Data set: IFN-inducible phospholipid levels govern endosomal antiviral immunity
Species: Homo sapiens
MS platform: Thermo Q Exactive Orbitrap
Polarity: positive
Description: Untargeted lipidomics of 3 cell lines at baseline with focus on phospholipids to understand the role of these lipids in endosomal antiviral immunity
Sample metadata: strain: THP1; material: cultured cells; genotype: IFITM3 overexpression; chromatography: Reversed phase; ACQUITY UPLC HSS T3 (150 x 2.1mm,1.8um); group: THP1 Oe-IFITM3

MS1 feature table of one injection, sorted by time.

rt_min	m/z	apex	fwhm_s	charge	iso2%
9.85	1410.125	5.1e4	6	1	-
9.85	515.008	4.4e4	11	-	-
9.85	804.489	3.8e4	3	-	-
9.85	814.621	2.6e4	5	-	-
9.85	868.652	2.3e5	16	1	-
9.85	780.589	2.1e5	8	1	-
9.85	762.611	1.2e5	3	-	-
9.85	818.602	1.2e5	3	1	-
9.85	822.598	8.9e4	10	1	93
9.85	1490.054	8.3e4	5	1	46
9.85	1283.819	7.9e4	5	1	-
9.85	1466.079	7.9e4	5	1	-
9.85	380.331	6.8e4	4	-	-
9.85	804.576	5.8e4	14	-	-
9.85	368.389	4.3e4	3	-	-
9.85	1471.090	4.0e4	7	-	-
9.85	157.170	3.5e4	16	-	-
9.85	752.517	3.2e4	3	-	-
9.87	524.504	6.2e4	4	-	-
9.87	718.658	4.4e4	6	-	-
9.87	816.541	3.1e4	6	-	-
9.87	161.014	2.8e4	10	-	-
9.87	127.118	2.1e4	6	-	-
9.88	1436.143	2.5e5	6	1	38
9.88	696.493	2.5e5	5	1	-
9.88	753.587	1.4e5	4	-	-
9.88	1392.078	8.6e4	5	1	-
9.88	686.557	8.3e4	6	-	-
9.88	1422.124	8.1e4	5	1	67
9.88	533.492	6.4e4	4	-	-
9.88	1446.096	3.4e4	3	-	-
9.90	712.527	2.8e5	15	1	-
9.90	1452.137	2.3e5	5	1	-
9.90	1458.087	1.0e5	9	1	-
9.90	801.630	9.5e4	6	-	-
9.90	788.628	8.4e4	2	-	-
9.90	892.672	7.8e4	3	1	-
9.90	835.513	5.3e4	7	-	-
9.90	1399.035	5.1e4	3	-	-
9.90	179.641	3.9e4	6	-	-
